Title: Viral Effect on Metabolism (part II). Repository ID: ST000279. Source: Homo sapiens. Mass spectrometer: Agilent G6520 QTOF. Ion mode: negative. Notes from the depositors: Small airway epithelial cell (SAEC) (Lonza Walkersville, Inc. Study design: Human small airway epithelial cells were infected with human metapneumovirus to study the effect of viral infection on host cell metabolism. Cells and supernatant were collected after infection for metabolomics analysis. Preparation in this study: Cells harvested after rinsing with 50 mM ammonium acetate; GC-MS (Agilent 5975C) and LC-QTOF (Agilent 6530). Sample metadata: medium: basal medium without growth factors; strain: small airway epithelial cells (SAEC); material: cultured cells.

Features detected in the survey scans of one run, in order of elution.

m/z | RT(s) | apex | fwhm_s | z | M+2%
237.091 | 11 | 3.2e3 | 7 | - | -
235.041 | 11 | 1.1e3 | 20 | - | -
221.030 | 11 | 1.0e3 | 8 | - | -
287.095 | 14 | 1.1e3 | 5 | - | -
275.104 | 16 | 1.6e3 | 14 | - | -
235.179 | 19 | 1.9e3 | 8 | - | -
301.071 | 20 | 1.0e3 | 10 | - | -
156.950 | 21 | 1.1e3 | 8 | - | -
345.088 | 22 | 1.4e3 | 27 | - | -
307.012 | 24 | 1.5e3 | 15 | - | -
155.946 | 25 | 1.0e3 | 46 | - | -
341.026 | 26 | 1.3e3 | 29 | - | -
447.272 | 27 | 1.4e3 | 68 | - | -
447.271 | 28 | 1.0e3 | 21 | - | -
344.984 | 30 | 1.5e3 | 20 | - | -
263.043 | 31 | 2.0e3 | 11 | - | -
262.072 | 31 | 1.3e3 | 11 | - | -
289.074 | 31 | 1.1e3 | 34 | - | -
210.923 | 32 | 1.0e3 | 30 | - | -
265.027 | 33 | 1.3e3 | 28 | - | -
274.053 | 34 | 2.7e3 | 28 | - | -
287.100 | 35 | 1.1e3 | 23 | - | -
291.101 | 36 | 1.4e3 | 12 | - | -
345.084 | 36 | 1.3e3 | 12 | - | -
307.009 | 37 | 1.7e3 | 22 | - | -
262.075 | 38 | 1.3e3 | 8 | - | -
339.199 | 39 | 1.0e3 | 14 | 1 | -
271.022 | 40 | 1.8e3 | 6 | - | -
444.972 | 40 | 1.7e3 | 106 | - | -
174.960 | 40 | 1.2e3 | 10 | - | -
345.090 | 42 | 1.5e3 | 12 | - | -
194.985 | 42 | 1.1e3 | 37 | - | -
196.993 | 42 | 1.0e3 | 9 | - | -
132.936 | 44 | 1.3e3 | 72 | - | -
186.974 | 45 | 1.2e3 | 27 | - | -
383.120 | 45 | 1.1e3 | 15 | - | -
291.099 | 46 | 1.4e3 | 20 | - | -
286.045 | 46 | 1.1e3 | 32 | - | -
262.075 | 49 | 1.4e3 | 10 | - | -
312.987 | 49 | 1.3e3 | 72 | - | -
448.265 | 49 | 1.1e3 | 20 | - | -
258.921 | 50 | 1.1e3 | 24 | - | -
196.997 | 51 | 1.2e3 | 9 | - | -
244.986 | 53 | 1.1e3 | 41 | - | -
289.075 | 55 | 1.1e3 | 12 | - | -
407.278 | 55 | 1.1e3 | 73 | - | -
265.149 | 56 | 1.3e3 | 10 | - | -
352.040 | 56 | 1.3e3 | 5 | - | -
265.025 | 57 | 1.2e3 | 15 | - | -
287.101 | 57 | 1.2e3 | 22 | - | -
210.924 | 57 | 1.1e3 | 18 | - | -
345.087 | 58 | 1.8e3 | 28 | - | -
248.052 | 58 | 1.7e3 | 34 | - | -
262.072 | 58 | 1.6e3 | 21 | - | -
277.047 | 59 | 1.0e3 | 10 | - | -
194.985 | 61 | 1.2e3 | 20 | - | -
271.018 | 62 | 1.4e3 | 12 | - | -
366.053 | 62 | 1.2e3 | 75 | - | -
269.247 | 64 | 1.5e3 | 53 | - | -
276.049 | 64 | 1.1e3 | 59 | - | -
265.147 | 65 | 1.6e3 | 48 | - | -
419.238 | 65 | 1.2e3 | 15 | - | -
339.199 | 65 | 1.0e3 | 60 | - | -
291.103 | 67 | 1.3e3 | 20 | - | -
262.073 | 67 | 1.3e3 | 11 | - | -
174.955 | 67 | 1.2e3 | 8 | - | -
174.958 | 68 | 1.3e3 | 34 | - | -
257.045 | 68 | 1.1e3 | 69 | - | -
307.014 | 69 | 1.7e3 | 39 | - | -
138.020 | 69 | 1.1e3 | 30 | - | -
287.102 | 70 | 1.2e3 | 9 | - | -
327.015 | 72 | 1.7e3 | 76 | - | -
220.063 | 72 | 1.2e3 | 9 | - | -
352.036 | 73 | 1.4e3 | 39 | - | -
341.026 | 75 | 1.5e3 | 23 | - | -
344.984 | 75 | 1.5e3 | 22 | - | -
271.014 | 75 | 1.4e3 | 20 | - | -
380.975 | 76 | 1.8e3 | 105 | - | -
274.053 | 78 | 2.8e3 | 66 | - | -
372.110 | 79 | 1.0e3 | 27 | - | -
341.031 | 80 | 1.3e3 | 5 | - | -
225.080 | 81 | 2.9e3 | 51 | - | -
263.041 | 81 | 2.6e3 | 56 | - | -
265.028 | 81 | 1.4e3 | 21 | - | -
194.987 | 81 | 1.2e3 | 24 | - | -
269.044 | 82 | 1.9e3 | 105 | - | -
344.990 | 82 | 1.1e3 | 19 | - | -
414.247 | 83 | 1.2e3 | 14 | - | -
196.994 | 83 | 1.0e3 | 12 | - | -
316.063 | 84 | 1.0e3 | 76 | - | -
233.002 | 85 | 1.8e3 | 16 | - | -
186.974 | 85 | 1.2e3 | 16 | - | -
194.984 | 85 | 1.2e3 | 20 | - | -
432.261 | 85 | 1.2e3 | 53 | - | -
365.263 | 86 | 1.7e3 | 66 | - | -
135.973 | 86 | 1.1e3 | 9 | - | -
289.073 | 89 | 1.0e3 | 37 | - | -
263.098 | 91 | 1.1e3 | 13 | - | -
291.098 | 92 | 1.5e3 | 17 | - | -
341.027 | 93 | 1.4e3 | 19 | - | -
271.018 | 93 | 1.4e3 | 9 | - | -
265.024 | 93 | 1.3e3 | 19 | - | -
174.956 | 95 | 1.3e3 | 12 | - | -
208.935 | 95 | 1.2e3 | 11 | - | -
287.100 | 96 | 1.2e3 | 21 | - | -
155.947 | 96 | 1.1e3 | 49 | - | -
307.011 | 97 | 1.7e3 | 11 | - | -
217.004 | 98 | 1.1e3 | 85 | - | -
271.020 | 99 | 1.6e3 | 4 | - | -
599.497 | 100 | 1.5e3 | 7 | 1 | -
574.487 | 101 | 2.0e3 | 8 | - | -
430.975 | 101 | 1.5e3 | 21 | - | -
570.466 | 101 | 1.3e3 | 4 | - | -
388.815 | 101 | 1.1e3 | 102 | - | -
596.524 | 101 | 1.1e3 | 8 | - | -
572.476 | 102 | 3.2e3 | 7 | 1 | -
205.159 | 102 | 2.2e3 | 6 | - | -
336.327 | 102 | 1.8e3 | 8 | - | -
265.149 | 102 | 1.4e3 | 11 | - | -
343.169 | 102 | 1.4e3 | 4 | - | -
138.021 | 103 | 1.1e3 | 10 | - | -
842.583 | 104 | 1.9e3 | 32 | - | -
906.584 | 104 | 1.2e3 | 13 | 1 | -
984.991 | 104 | 1.2e3 | 26 | - | -
389.324 | 105 | 2.2e3 | 12 | - | -
781.473 | 106 | 2.8e3 | 6 | - | -
777.576 | 106 | 2.2e3 | 34 | - | -
773.469 | 106 | 1.9e3 | 8 | - | -
798.494 | 106 | 1.2e3 | 26 | - | -
418.252 | 107 | 3.0e3 | 13 | - | -
564.341 | 107 | 2.8e3 | 5 | - | -
738.494 | 107 | 2.8e3 | 4 | - | -
591.337 | 107 | 2.7e3 | 21 | - | -
361.191 | 107 | 2.1e3 | 12 | - | -
633.390 | 107 | 1.9e3 | 7 | - | -
783.450 | 107 | 1.8e3 | 9 | - | -
531.291 | 107 | 1.8e3 | 12 | - | -
430.247 | 107 | 1.7e3 | 17 | - | -
565.328 | 107 | 1.7e3 | 16 | - | -
237.094 | 107 | 1.7e3 | 7 | - | -
621.353 | 107 | 1.6e3 | 18 | - | -
420.245 | 107 | 1.5e3 | 7 | - | -
543.299 | 107 | 1.4e3 | 6 | - | -
619.356 | 107 | 1.3e3 | 9 | - | -
566.320 | 107 | 1.2e3 | 16 | - | -
777.435 | 107 | 1.1e3 | 5 | - | -
629.363 | 107 | 1.1e3 | 18 | - | -
651.385 | 107 | 1.1e3 | 6 | - | -
291.101 | 108 | 3.1e3 | 9 | - | -
736.522 | 108 | 3.1e3 | 19 | - | -
489.295 | 108 | 3.0e3 | 7 | - | -
487.284 | 108 | 2.8e3 | 15 | - | -
417.267 | 108 | 2.7e3 | 19 | - | -
391.236 | 108 | 2.5e3 | 5 | - | -
462.279 | 108 | 2.5e3 | 8 | - | -
474.267 | 108 | 2.3e3 | 18 | - | -
616.469 | 108 | 2.3e3 | 9 | - | -
661.371 | 108 | 2.2e3 | 9 | 1 | -
476.309 | 108 | 2.2e3 | 7 | - | -
263.101 | 108 | 2.1e3 | 15 | - | -
377.188 | 108 | 2.1e3 | 5 | - | -
446.264 | 108 | 2.0e3 | 7 | - | -
503.281 | 108 | 2.0e3 | 15 | - | -
583.347 | 108 | 1.8e3 | 6 | - | -
486.254 | 108 | 1.8e3 | 9 | - | -
472.258 | 108 | 1.8e3 | 13 | - | -
617.363 | 108 | 1.7e3 | 12 | - | -
491.288 | 108 | 1.7e3 | 5 | - | -
757.440 | 108 | 1.7e3 | 15 | 1 | -
603.348 | 108 | 1.6e3 | 18 | - | -
132.997 | 108 | 1.5e3 | 92 | - | -
593.336 | 108 | 1.5e3 | 15 | - | -
521.294 | 108 | 1.5e3 | 6 | - | -
539.308 | 108 | 1.5e3 | 12 | - | -
650.406 | 108 | 1.5e3 | 15 | - | -
271.017 | 108 | 1.3e3 | 15 | - | -
538.329 | 108 | 1.3e3 | 22 | - | -
549.285 | 108 | 1.3e3 | 8 | - | -
580.348 | 108 | 1.3e3 | 7 | - | -
799.492 | 108 | 1.2e3 | 7 | - | -
436.261 | 108 | 1.2e3 | 7 | - | -
557.320 | 108 | 1.2e3 | 15 | - | -
478.272 | 108 | 1.2e3 | 9 | - | -
606.345 | 108 | 1.2e3 | 6 | - | -
733.533 | 108 | 1.1e3 | 6 | - | -
645.347 | 108 | 1.1e3 | 7 | - | -
584.341 | 108 | 1.1e3 | 18 | - | -
756.546 | 108 | 1.1e3 | 7 | - | -
397.137 | 108 | 1.1e3 | 21 | - | -
617.464 | 108 | 1.1e3 | 9 | - | -
350.110 | 108 | 1.0e3 | 9 | - | -
423.272 | 108 | 1.0e3 | 16 | - | -
544.293 | 108 | 1.0e3 | 7 | - | -
609.363 | 109 | 3.2e3 | 5 | - | -
635.363 | 109 | 2.9e3 | 17 | 1 | 67
737.528 | 109 | 2.7e3 | 10 | - | -
517.279 | 109 | 2.3e3 | 9 | - | -
529.285 | 109 | 2.3e3 | 7 | - | -
759.564 | 109 | 2.1e3 | 23 | - | -
556.325 | 109 | 2.1e3 | 14 | - | -
345.089 | 109 | 2.0e3 | 24 | - | -
192.070 | 109 | 2.0e3 | 29 | - | -
262.075 | 109 | 2.0e3 | 38 | - | -
365.112 | 109 | 1.9e3 | 11 | - | -
318.149 | 109 | 1.9e3 | 11 | - | -
460.288 | 109 | 1.8e3 | 7 | - | -
488.272 | 109 | 1.8e3 | 11 | - | -
444.255 | 109 | 1.8e3 | 12 | - | -
610.351 | 109 | 1.6e3 | 14 | - | -
554.332 | 109 | 1.6e3 | 9 | - | -
574.312 | 109 | 1.5e3 | 9 | - | -
327.015 | 109 | 1.4e3 | 9 | - | -
419.248 | 109 | 1.4e3 | 17 | - | -
691.362 | 109 | 1.4e3 | 10 | - | -
457.274 | 109 | 1.4e3 | 8 | - | -
528.276 | 109 | 1.4e3 | 6 | - | -
286.046 | 109 | 1.3e3 | 59 | - | -
317.098 | 109 | 1.2e3 | 7 | - | -
555.319 | 109 | 1.1e3 | 16 | - | -
276.050 | 109 | 1.1e3 | 11 | - | -
730.513 | 109 | 1.1e3 | 16 | - | -
463.292 | 110 | 2.7e3 | 15 | - | -
325.022 | 110 | 2.6e3 | 9 | - | -
735.532 | 110 | 2.5e3 | 14 | - | -
220.065 | 110 | 2.5e3 | 11 | - | -
515.289 | 110 | 2.3e3 | 15 | - | -
529.291 | 110 | 2.2e3 | 12 | - | -
599.376 | 110 | 2.1e3 | 21 | - | -
365.234 | 110 | 1.8e3 | 8 | - | -
261.127 | 110 | 1.7e3 | 29 | - | -
248.052 | 110 | 1.7e3 | 15 | - | -
495.281 | 110 | 1.6e3 | 12 | - | -
344.985 | 110 | 1.3e3 | 17 | - | -
383.120 | 110 | 1.3e3 | 18 | - | -
643.424 | 110 | 1.2e3 | 8 | - | -
450.305 | 110 | 1.2e3 | 4 | - | -
306.150 | 110 | 1.2e3 | 10 | - | -
669.425 | 110 | 1.2e3 | 7 | - | -
366.151 | 110 | 1.2e3 | 7 | - | -
334.144 | 111 | 2.9e3 | 11 | - | -
463.284 | 111 | 2.5e3 | 8 | - | -
470.255 | 111 | 2.3e3 | 13 | - | -
404.233 | 111 | 2.1e3 | 14 | - | -
388.136 | 111 | 2.0e3 | 7 | - | -
330.980 | 111 | 2.0e3 | 7 | - | -
780.565 | 111 | 1.9e3 | 28 | - | -
347.211 | 111 | 1.5e3 | 8 | - | -
624.392 | 111 | 1.4e3 | 5 | - | -
419.240 | 111 | 1.4e3 | 13 | - | -
265.146 | 111 | 1.2e3 | 5 | - | -
456.256 | 111 | 1.1e3 | 17 | - | -
548.289 | 111 | 1.1e3 | 9 | - | -
760.531 | 111 | 1.0e3 | 12 | - | -
672.472 | 111 | 1.0e3 | 9 | - | -
194.987 | 111 | 1.0e3 | 17 | - | -
435.281 | 112 | 2.6e3 | 18 | - | -
391.243 | 112 | 2.5e3 | 14 | 1 | -
698.543 | 112 | 2.1e3 | 13 | - | -
699.491 | 112 | 1.5e3 | 12 | - | -
843.583 | 112 | 1.1e3 | 19 | - | -
570.466 | 113 | 2.0e3 | 13 | 1 | -
257.045 | 113 | 1.9e3 | 16 | - | -
477.320 | 113 | 1.3e3 | 6 | - | -
650.422 | 113 | 1.2e3 | 16 | - | -
543.304 | 113 | 1.2e3 | 12 | - | -
364.233 | 113 | 1.1e3 | 12 | - | -
544.448 | 113 | 1.0e3 | 19 | - | -
188.939 | 114 | 2.9e3 | 23 | - | -
489.283 | 114 | 2.7e3 | 5 | - | -
204.913 | 114 | 1.9e3 | 20 | - | -
583.351 | 114 | 1.5e3 | 16 | - | -
599.503 | 114 | 1.4e3 | 11 | - | -
571.463 | 114 | 1.0e3 | 9 | - | -
695.452 | 114 | 1.0e3 | 7 | - | -
304.169 | 115 | 1.7e3 | 12 | - | -
667.426 | 115 | 1.3e3 | 19 | - | -
517.287 | 116 | 2.2e3 | 14 | - | -
176.983 | 116 | 1.9e3 | 19 | - | -
624.402 | 116 | 1.3e3 | 9 | - | -
263.108 | 117 | 1.3e3 | 9 | - | -
174.957 | 117 | 1.2e3 | 16 | - | -
693.446 | 117 | 1.1e3 | 20 | - | -
406.250 | 117 | 1.0e3 | 11 | - | -
287.228 | 118 | 1.1e3 | 4 | - | -
535.489 | 120 | 1.1e3 | 10 | - | -
807.581 | 121 | 1.2e3 | 9 | - | -
535.493 | 123 | 1.3e3 | 20 | - | -
445.289 | 123 | 1.1e3 | 8 | - | -
149.010 | 124 | 2.3e3 | 12 | - | -
297.047 | 124 | 2.1e3 | 15 | - | -
217.021 | 124 | 1.1e3 | 9 | - | -
730.526 | 124 | 1.0e3 | 15 | - | -
389.324 | 125 | 3.0e3 | 16 | - | -
91.023 | 125 | 1.8e3 | 12 | - | -
539.521 | 125 | 1.4e3 | 20 | - | -
643.424 | 125 | 1.1e3 | 7 | - | -
415.291 | 125 | 1.1e3 | 14 | - | -
116.998 | 126 | 1.3e3 | 86 | - | -
554.333 | 126 | 1.1e3 | 15 | - | -
419.252 | 126 | 1.1e3 | 4 | - | -
247.057 | 127 | 3.2e3 | 12 | - | -
341.304 | 127 | 2.9e3 | 11 | - | -
534.487 | 127 | 2.8e3 | 23 | - | -
508.472 | 127 | 1.7e3 | 23 | 1 | -
365.253 | 127 | 1.5e3 | 6 | - | -
221.158 | 127 | 1.3e3 | 16 | - | -
239.237 | 128 | 3.0e3 | 15 | - | -
242.177 | 128 | 2.3e3 | 19 | - | -
343.320 | 128 | 2.1e3 | 13 | 1 | -
373.293 | 128 | 1.6e3 | 18 | - | -
473.219 | 128 | 1.5e3 | 12 | - | -
598.535 | 128 | 1.4e3 | 18 | - | -
299.120 | 128 | 1.2e3 | 13 | - | -
597.522 | 128 | 1.2e3 | 13 | - | -
401.323 | 129 | 1.0e3 | 18 | - | -
329.163 | 130 | 2.5e3 | 15 | - | -
235.178 | 130 | 2.0e3 | 18 | - | -
135.044 | 130 | 1.4e3 | 12 | - | -
596.523 | 131 | 2.5e3 | 17 | - | -
233.188 | 131 | 1.7e3 | 11 | - | -
247.169 | 131 | 1.6e3 | 14 | - | -
341.122 | 131 | 1.5e3 | 12 | - | -
253.080 | 132 | 1.8e3 | 13 | - | -
133.066 | 132 | 1.6e3 | 13 | - | -
367.106 | 132 | 1.4e3 | 16 | - | -
137.031 | 133 | 1.1e3 | 13 | - | -
212.075 | 134 | 2.0e3 | 8 | - | -
359.168 | 134 | 1.6e3 | 14 | - | -
352.855 | 134 | 1.4e3 | 27 | - | -
365.261 | 134 | 1.4e3 | 5 | - | -
135.046 | 135 | 1.6e3 | 17 | - | -
388.814 | 135 | 1.5e3 | 20 | - | -
144.046 | 135 | 1.4e3 | 15 | - | -
271.084 | 135 | 1.3e3 | 7 | - | -
354.853 | 135 | 1.3e3 | 16 | - | -
386.817 | 135 | 1.3e3 | 29 | - | -
319.150 | 135 | 1.1e3 | 9 | - | -
179.057 | 136 | 1.4e3 | 21 | - | -
347.010 | 136 | 1.0e3 | 18 | - | -
123.012 | 137 | 2.5e3 | 18 | - | -
132.996 | 137 | 1.3e3 | 10 | - | -
399.115 | 137 | 1.3e3 | 9 | - | -
934.610 | 137 | 1.1e3 | 7 | 1 | -
731.525 | 137 | 1.0e3 | 4 | - | -
695.465 | 137 | 1.0e3 | 15 | - | -
269.045 | 137 | 1.0e3 | 7 | - | -
802.567 | 138 | 2.8e3 | 8 | - | -
830.594 | 138 | 2.4e3 | 12 | - | -
156.947 | 138 | 1.8e3 | 9 | - | -
906.587 | 138 | 1.7e3 | 7 | - | -
271.028 | 138 | 1.5e3 | 7 | - | -
341.108 | 138 | 1.4e3 | 9 | - | -
85.030 | 138 | 1.4e3 | 13 | - | -
220.066 | 138 | 1.4e3 | 8 | - | -
877.604 | 138 | 1.2e3 | 5 | - | -
196.995 | 138 | 1.2e3 | 7 | - | -
932.600 | 138 | 1.0e3 | 7 | 1 | -
249.033 | 139 | 2.8e3 | 6 | - | -
221.030 | 139 | 2.6e3 | 8 | - | -
183.007 | 139 | 2.2e3 | 20 | - | -
194.941 | 139 | 1.8e3 | 7 | - | -
365.267 | 139 | 1.8e3 | 10 | - | -
351.092 | 139 | 1.5e3 | 6 | - | -
365.110 | 139 | 1.4e3 | 5 | - | -
807.982 | 139 | 1.1e3 | 28 | - | -
311.293 | 139 | 1.0e3 | 15 | - | -
221.027 | 140 | 2.8e3 | 7 | - | -
155.946 | 140 | 2.2e3 | 9 | - | -
202.053 | 140 | 2.1e3 | 8 | - | -
235.043 | 140 | 1.9e3 | 7 | - | -
261.058 | 140 | 1.9e3 | 7 | - | -
293.178 | 140 | 1.7e3 | 8 | - | -
232.923 | 140 | 1.7e3 | 6 | - | -
112.986 | 140 | 1.6e3 | 12 | - | -
117.000 | 140 | 1.5e3 | 10 | - | -
138.019 | 140 | 1.1e3 | 55 | - | -
286.046 | 140 | 1.1e3 | 35 | - | -
1010.028 | 140 | 1.0e3 | 10 | - | -
1008.029 | 140 | 1.0e3 | 14 | - | -
882.997 | 141 | 3.2e3 | 9 | 1 | -
867.002 | 141 | 3.2e3 | 12 | 1 | -
168.966 | 141 | 2.5e3 | 9 | - | -
271.079 | 141 | 1.4e3 | 6 | - | -
307.001 | 141 | 1.2e3 | 14 | - | -
323.218 | 141 | 1.2e3 | 6 | - | -
691.975 | 141 | 1.1e3 | 59 | - | -
137.028 | 142 | 3.2e3 | 9 | - | -
715.972 | 142 | 3.0e3 | 8 | - | -
339.201 | 142 | 2.2e3 | 10 | - | -
115.076 | 142 | 2.2e3 | 28 | - | -
727.993 | 142 | 1.9e3 | 9 | - | -
297.154 | 142 | 1.5e3 | 11 | - | -
831.598 | 142 | 1.5e3 | 12 | - | -
257.239 | 142 | 1.4e3 | 18 | - | -
223.030 | 142 | 1.3e3 | 7 | - | -
282.252 | 142 | 1.3e3 | 19 | - | -
866.006 | 142 | 1.2e3 | 14 | - | -
783.002 | 142 | 1.2e3 | 10 | - | -
267.233 | 142 | 1.2e3 | 5 | - | -
693.972 | 142 | 1.2e3 | 10 | - | -
